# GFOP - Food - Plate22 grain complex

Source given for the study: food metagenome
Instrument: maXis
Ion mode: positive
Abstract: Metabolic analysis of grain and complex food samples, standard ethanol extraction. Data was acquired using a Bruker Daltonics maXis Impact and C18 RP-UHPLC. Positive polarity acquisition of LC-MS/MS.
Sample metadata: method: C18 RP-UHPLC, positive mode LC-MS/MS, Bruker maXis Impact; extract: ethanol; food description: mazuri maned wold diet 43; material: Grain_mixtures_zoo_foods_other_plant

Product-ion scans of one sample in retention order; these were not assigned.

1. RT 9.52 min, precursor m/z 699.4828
strong (>30%): 699.4796
medium (5-30%): 603.5411 602.5222 601.5222 599.5079 339.2896 263.2404 184.0729 155.0138
weak (<5%): 604.5356 600.5073 563.3782 447.2976 389.2534 117.0923

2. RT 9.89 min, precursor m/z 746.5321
strong (>30%): 604.5408 603.5355 184.0739
medium (5-30%): 621.4214 605.5421 602.5255 577.5172 576.5106 575.5082 563.3792 505.3291 447.2923 389.2531 361.2734 337.2757 306.2820 233.1733 175.1341 117.0922
weak (<5%): 737.5002 679.4562 578.5267 341.3115 239.2375 186.1256 185.0780 163.1503 95.0820

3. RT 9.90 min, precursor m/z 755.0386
strong (>30%): 184.0738
weak (<5%): 694.5171 570.5213 392.2967 362.2792 361.2750 185.0759 125.0004 117.0924

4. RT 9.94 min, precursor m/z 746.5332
strong (>30%): 604.5424 603.5375 184.0740
medium (5-30%): 605.5479 577.5179 576.5100 575.5034 563.3785 505.3311 447.3000 263.2381 185.0789
weak (<5%): 737.4942 679.4592 602.5287 578.5317 389.2492 341.3040 339.2940 338.2776 337.2764 308.2982 306.2801 267.2700 233.1741 125.0020 117.0952 95.0879

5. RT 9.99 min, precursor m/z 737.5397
strong (>30%): 737.5383
medium (5-30%): 306.2810 184.0717
weak (<5%): 734.4861 601.5175 597.4950 482.3145 339.2880 186.0783 185.0750

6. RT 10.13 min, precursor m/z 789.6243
strong (>30%): 184.0741
medium (5-30%): 787.5452 787.0452 786.5420 185.0771
weak (<5%): 789.6208 788.0468 186.0781 124.9986 86.0980

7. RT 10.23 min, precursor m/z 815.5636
strong (>30%): 815.5620 184.0735
weak (<5%): 813.5067 812.6010 795.5432 737.4985 679.4614 634.5868 633.5726 621.4080 601.5261 531.4060 505.3260 447.2886 233.1736 220.0327 215.1475 186.1264 185.0791 175.1356 157.1104 117.0913

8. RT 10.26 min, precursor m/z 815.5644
strong (>30%): 815.5622 184.0738
weak (<5%): 813.6157 812.6367 795.5447 738.5056 737.5039 634.5734 633.5858 631.5723 628.5538 621.4247 563.3774 533.4251 505.3376 447.2964 389.2549 244.1694 220.0366 186.1247 185.0789 175.1334 157.1228 146.9814 124.9995 117.0933 115.0757

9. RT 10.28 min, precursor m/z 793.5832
strong (>30%): 184.0740
medium (5-30%): 185.0763 117.0952 108.0877
weak (<5%): 791.5535 790.5920 732.4998 731.5067 653.5520 605.5537 482.2342 481.2386 461.2643 459.2515 309.2977 308.2962 195.0034 186.0772 175.1295 157.1225 146.9833 137.1092 115.0790 99.0824 87.0455

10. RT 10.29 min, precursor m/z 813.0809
strong (>30%): 184.0736
medium (5-30%): 810.6093 185.0771
weak (<5%): 809.5967 795.5571 751.5355 737.4962 679.4578 627.5333 622.4307 621.4197 564.3987 563.3792 531.4047 509.2631 506.3366 505.3434 447.2917 389.2568 371.2397 331.2109 206.1433 186.1265 175.1325 157.1197 146.9827 117.0921 115.0775

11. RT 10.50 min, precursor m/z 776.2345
strong (>30%): 359.0279 356.0721 355.0711 299.0612 223.0639
medium (5-30%): 445.1226 431.0897 430.0899 429.0891 415.0382 373.0987 372.0988 371.1036 361.0269 360.0285 357.0665 341.0218 301.0585 300.0594 298.0846 297.0804 285.0087 281.0534 225.0449 224.0658 184.0742 149.0432
weak (<5%): 146.9801

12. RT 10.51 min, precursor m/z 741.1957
strong (>30%): 415.0373 359.0297 299.0625 184.0743 167.0553
medium (5-30%): 603.5384 599.5039 597.4905 459.2497 429.0896 417.0316 416.0475 361.0294 360.0305 357.0738 355.0736 345.9684 344.9790 341.0185 301.0600 300.0612 285.0113 281.0514 262.2533 239.0945 225.0431 221.0855 149.0465

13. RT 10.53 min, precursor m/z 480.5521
strong (>30%): 480.5510
medium (5-30%): 432.3605 282.2811 226.2184
weak (<5%): 283.2801 243.2481

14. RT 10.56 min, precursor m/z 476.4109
strong (>30%): 431.3521 207.1009 167.0718 165.0556
medium (5-30%): 473.3435 433.3626 432.3578 413.3379 221.1228 219.1376 193.0869 189.0954 179.1058 179.0710 177.0911 151.0755

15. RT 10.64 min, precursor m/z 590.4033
strong (>30%): 590.4025
medium (5-30%): 313.2759
weak (<5%): 467.3122

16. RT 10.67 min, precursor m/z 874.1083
strong (>30%): 874.1061
medium (5-30%): 575.5085
weak (<5%): 872.5852 871.7325 853.5925 795.5428 738.5134 737.5037 680.4727 679.4658 622.4242 621.4211 617.5046 603.5392 601.5162 577.5219 576.5085 563.3799 505.3394 447.2946 389.2529 371.2456 215.1492 175.1324 157.1249 157.1038 117.0901 99.0841

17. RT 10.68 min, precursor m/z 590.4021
strong (>30%): 590.4018
weak (<5%): 587.5521 563.3848 447.3004 389.2495 371.2434 117.0913

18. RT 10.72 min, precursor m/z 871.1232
strong (>30%): 867.5759 853.5892 795.5444 738.5015 737.4982 680.4689 679.4714 621.4216 615.5003 603.5345 577.5208 575.5096 573.4816 563.3792 505.3403 447.2926 389.2530 233.1764 186.1219 117.0953
medium (5-30%): 868.5834 601.5136 506.3506 331.2118 265.2535 215.1424 175.1363 109.1003

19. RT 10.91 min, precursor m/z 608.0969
strong (>30%): 605.4282 564.3819 554.3732 525.3539 505.3401 448.2922 447.2916 438.8091 438.2903 409.7672 409.2594 389.2551 313.1985 117.0922

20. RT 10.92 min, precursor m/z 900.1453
strong (>30%): 897.7522 603.5367 601.5226
medium (5-30%): 897.6591 883.7776 795.5422 737.5115 680.4826 679.4626 621.4211 615.4931 604.5359 602.5247 563.3757 505.3382 448.2993 447.2923 389.2497 339.2905 265.2544 263.2395 233.1746 186.1184 157.1067 117.0907
weak (<5%): 215.1468 175.1307 99.0809

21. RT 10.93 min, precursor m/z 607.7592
strong (>30%): 604.4560 563.3925 505.3322 467.8217 447.2909 438.2887 437.7801 390.2654 380.7334 313.2000

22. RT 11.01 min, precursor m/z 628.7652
strong (>30%): 628.7618
medium (5-30%): 505.3384 363.3393
weak (<5%): 621.4185 367.3846 365.3623 123.0430

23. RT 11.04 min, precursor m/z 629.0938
strong (>30%): 629.0936
medium (5-30%): 621.4085
weak (<5%): 563.3818 505.3405 447.2873 438.2831 331.2120 186.1185

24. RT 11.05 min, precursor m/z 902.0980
strong (>30%): 902.1006 898.7581 601.5187
medium (5-30%): 899.7571 899.6255 899.3707 883.7929 603.5323 602.5278
weak (<5%): 899.8732 899.0991 897.7471 884.7828 881.5812 765.4860 649.4232 617.5195 616.5038 605.5399 604.5432 591.3681 533.3337 475.2882 417.2405 339.2911 321.2370 247.2424

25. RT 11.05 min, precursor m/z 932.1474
strong (>30%): 932.1487
weak (<5%): 930.6248 930.5675 929.6805 911.6091 854.5889 853.5898 796.5472 795.5394 762.5083 738.5200 737.5090 680.4586 679.4643 621.4158 603.5378 563.3794 505.3342 447.2957 389.2538 313.2010 233.1794 215.1452 186.1276 175.1351 157.1000 117.0888 99.0826

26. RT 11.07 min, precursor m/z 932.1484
strong (>30%): 932.1483
weak (<5%): 930.6387 929.6656 929.1459 912.6374 911.6275 875.7086 853.5881 795.5519 763.5139 762.5098 738.5032 737.5067 679.4621 622.4231 621.4144 563.3754 505.3354 447.2997 389.2538 273.1914 233.1758 186.1230 175.1334 157.1219 157.1059 117.0928 115.0758

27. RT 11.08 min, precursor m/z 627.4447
strong (>30%): 624.0327 621.4182 563.3798 505.3402 496.3333 467.3117 447.2986 438.2930 409.2670 389.2522 300.2925
medium (5-30%): 625.0364 624.3808 622.4194 496.8288 467.8107 448.2994 438.7931 331.2081 233.1793 215.1434 175.1323 117.0912

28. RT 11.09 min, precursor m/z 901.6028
strong (>30%): 901.5971 899.7614 898.7553 897.7545 601.5251
medium (5-30%): 899.6188 899.5443 899.3757 603.5327 602.5230 591.3584 337.2766 321.2450 265.2527
weak (<5%): 899.8687 899.1156 883.7806 823.5283 707.4479 649.4086 642.5250 615.4983 604.5320 599.5126 475.2886 417.2475 339.2878 245.2210

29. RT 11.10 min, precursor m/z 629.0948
strong (>30%): 629.0956
weak (<5%): 622.4222 621.4248 564.3818 563.3776 554.3719 545.3657 525.8563 525.3406 505.3387 496.3321 467.8134 467.3089 447.2966 438.7908 438.2870 409.2672 389.2563 380.7508 380.2450 371.2381 351.2218 186.1223 175.1330 117.0912

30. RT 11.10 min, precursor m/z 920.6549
strong (>30%): 918.7223 917.7183 917.1190 916.7106 911.6329 853.5886 795.5517 738.5056 737.5089 679.4636 621.4222 603.5339 602.5276 601.5192 564.3864 563.3792 505.3381 447.2939 389.2492 321.2458 233.1750 215.1458 206.1399 186.1245 175.1339 157.1207 117.0908 115.0752

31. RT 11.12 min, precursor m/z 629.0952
strong (>30%): 629.0953
weak (<5%): 621.4264 564.3875 563.3757 554.3788 525.8612 525.3578 505.3364 496.8288 496.3299 467.8130 467.3086 447.2918 438.7914 438.2911 409.7733 409.2687 389.2533 380.7550 380.2483 331.2077 186.1242 175.1368 174.0733 157.1021 117.0899 99.0807 81.0323

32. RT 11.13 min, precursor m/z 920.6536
strong (>30%): 917.7137 916.7131 911.6240 795.5443 738.4999 737.5018 679.4629 641.5073 621.4197 603.5283 601.5197 563.3781 505.3355 447.2906 389.2482 321.2402 233.1771 206.1366 186.1236 175.1312 157.1198 117.0926 115.0736 99.0798
medium (5-30%): 918.7161 448.2987 215.1436 157.1045

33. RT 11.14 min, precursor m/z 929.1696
strong (>30%): 925.7781 853.5844 737.5049 679.4605 621.4181 563.3748 505.3378 447.2961 389.2524 175.1342 117.0918
medium (5-30%): 929.1639 926.7756 924.7795 854.6020 796.5549 795.5510 738.5056 681.4734 680.4652 622.4126 601.5199 564.3785 235.1675 233.1759 215.1447 186.1261 157.1254

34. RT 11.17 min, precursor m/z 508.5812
strong (>30%): 508.5839
medium (5-30%): 310.3152 299.3106 283.2846 282.2820 271.2710 254.2500 226.2201
weak (<5%): 492.5507 281.2965 253.2680

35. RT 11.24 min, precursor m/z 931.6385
strong (>30%): 931.6355
weak (<5%): 928.6570 765.5092 707.4628 603.5284 599.4997 591.3730 577.5237 533.3370 475.2881 215.1472 200.1270

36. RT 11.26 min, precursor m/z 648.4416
strong (>30%): 648.4429 264.2697
medium (5-30%): 632.6340 320.3326 282.2805 265.2759 252.2677
weak (<5%): 633.6282 614.6132 564.3785 563.3761 506.3402 505.3372 496.3280 477.9384 467.3096 438.2998 409.2662 389.2555 380.2459 351.2251 339.3478 338.3426 321.3322 308.3297 283.2789 280.2632 175.1315

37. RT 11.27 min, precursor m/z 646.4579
strong (>30%): 320.3314 264.2696
medium (5-30%): 632.6379 621.4193 563.3880 505.3332 496.3275 495.8257 467.3054 447.2961 438.7895 438.2930 409.7682 409.2690 389.2517 380.2472 371.2392 338.3375 331.2112 308.3350 282.2825 265.2755 252.2671 117.0891
weak (<5%): 644.5747 643.4564 380.7538

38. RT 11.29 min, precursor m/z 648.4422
strong (>30%): 648.4436
medium (5-30%): 320.3313 264.2698
weak (<5%): 633.6338 632.6326 621.4254 614.6252 564.3799 563.3765 525.3552 505.3328 496.3306 467.8125 467.3139 447.2929 438.2928 409.2657 389.2525 380.2453 351.2242 321.3339 313.2007 298.2720 283.2823 282.2800 265.2719 252.2695 117.0929

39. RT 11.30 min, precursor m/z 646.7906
strong (>30%): 320.3300 264.2695
medium (5-30%): 632.6385 622.4250 621.4209 563.3842 545.3631 525.8450 525.3553 505.3325 496.3347 467.3069 447.2951 438.2875 410.2731 409.2740 389.2539 380.2448 351.2271 342.2175 338.3441 331.2089 313.2065 282.2787 280.2680 265.2735 252.2687 175.1320

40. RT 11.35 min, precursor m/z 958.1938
strong (>30%): 958.1861 911.6300 853.5928 796.5447 795.5486 737.5071 680.4655 679.4581 621.4225 563.3763 505.3393 447.2884 389.2509 244.1656 186.1233 175.1318 157.1250 117.0909 99.0842
medium (5-30%): 912.6456 765.5151 738.5042 622.4276 506.3397 445.2785 215.1479 206.1411 115.0770

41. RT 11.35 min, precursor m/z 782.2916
strong (>30%): 782.2934
medium (5-30%): 779.5587 729.5098 728.5095 670.4573 641.9311 641.4359 612.9178 612.4123 583.3954 554.8712 554.3704 551.7101 525.3570 513.0119 496.3360 467.3114 447.2955 438.2876 435.2950 409.2633 389.2596 380.2461 371.2455 233.1734 186.1222 184.0732 117.0908

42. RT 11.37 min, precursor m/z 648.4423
strong (>30%): 648.4424
medium (5-30%): 320.3329 264.2694
weak (<5%): 632.6346 622.4253 621.4228 563.3746 525.3521 505.3338 496.8311 496.3330 467.3111 447.2949 438.2917 409.2661 389.2518 380.2479 371.2346 351.2270 331.2104 321.3338 298.2763 282.2775 265.2701 252.2711 186.1232 175.1372 117.0914

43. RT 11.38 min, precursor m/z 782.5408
strong (>30%): 782.5411
medium (5-30%): 758.0276 728.5023 699.4832 670.4548 612.9185 612.4059 584.3912 583.3934 554.8762 554.3714 525.3546 513.0069 512.6785 496.3321 493.3272 474.3146 473.9791 467.8127 454.9700 438.2824 409.2675 233.1736 186.1230 184.0746 175.1386 117.0926 108.0861

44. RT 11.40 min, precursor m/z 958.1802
strong (>30%): 958.1782 911.6252 896.7051 881.5695 853.5726 823.5472 796.5423 795.5552 765.4886 737.5142 707.4644 679.4629 621.4210 563.3739 533.3348 505.3372 475.2892 448.3014 447.3012 417.2415 389.2501 233.1770 186.1232 175.1317 157.1027 117.0906 99.0812 87.0456

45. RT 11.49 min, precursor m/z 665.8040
strong (>30%): 663.4700 621.4147 563.3746 505.3282 496.8309 496.3278 438.2870 409.2661 380.2450 342.2227

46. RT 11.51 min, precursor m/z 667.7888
strong (>30%): 667.7903
weak (<5%): 621.4228 563.3801 506.3315 505.3368 496.8382 467.8097 467.3040 447.2888 438.7898 438.2904 409.7638 389.2606 380.2470 342.2253 313.2027 311.2953 280.2650 186.1235 175.1320 117.0924

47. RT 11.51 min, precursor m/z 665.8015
strong (>30%): 663.4249 621.4214 505.3390 496.8106 496.3361 467.8159 467.3043 438.7839 438.2844 409.7662 409.2713 380.2449 371.2425 342.2232

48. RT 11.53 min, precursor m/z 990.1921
strong (>30%): 990.1896
medium (5-30%): 988.6599
weak (<5%): 987.2004 924.7770 911.6290 854.5933 853.5825 823.5394 795.5494 737.4980 707.4642 679.4482 621.4225 563.3762 505.3362 389.2497 175.1330 115.0769 99.0797

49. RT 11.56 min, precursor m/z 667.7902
strong (>30%): 667.7913
weak (<5%): 621.4156 612.4129 563.3777 554.3714 525.8554 525.3533 505.3408 496.8357 496.3264 467.8160 467.3052 447.2943 438.7865 438.2932 409.7668 409.2693 389.2477 380.7493 380.2451 371.2430 351.2238 313.2027 215.1468 186.1214 117.0931

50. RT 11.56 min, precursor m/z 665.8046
strong (>30%): 622.4286 621.4208 563.3771 525.3572 505.3380 497.3282 496.3308 467.8169 467.3098 447.2933 409.2675 389.2544 380.2463 371.2424 313.2017 233.1791 186.1268 175.1332 117.0910
medium (5-30%): 613.4230 564.3825 448.2898 438.7945 438.2911 429.2913 351.2250 215.1476 115.0752

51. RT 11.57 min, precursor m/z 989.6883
strong (>30%): 989.6858
weak (<5%): 987.7292 987.1973 986.1719 969.6886 911.6206 853.5887 823.5370 796.5466 795.5579 765.5037 738.5027 737.5098 707.4683 679.4624 649.4177 621.4246 591.3760 563.3787 533.3356 505.3373 389.2508 244.1647 235.1610 186.1171 175.1331 157.1255 157.1043
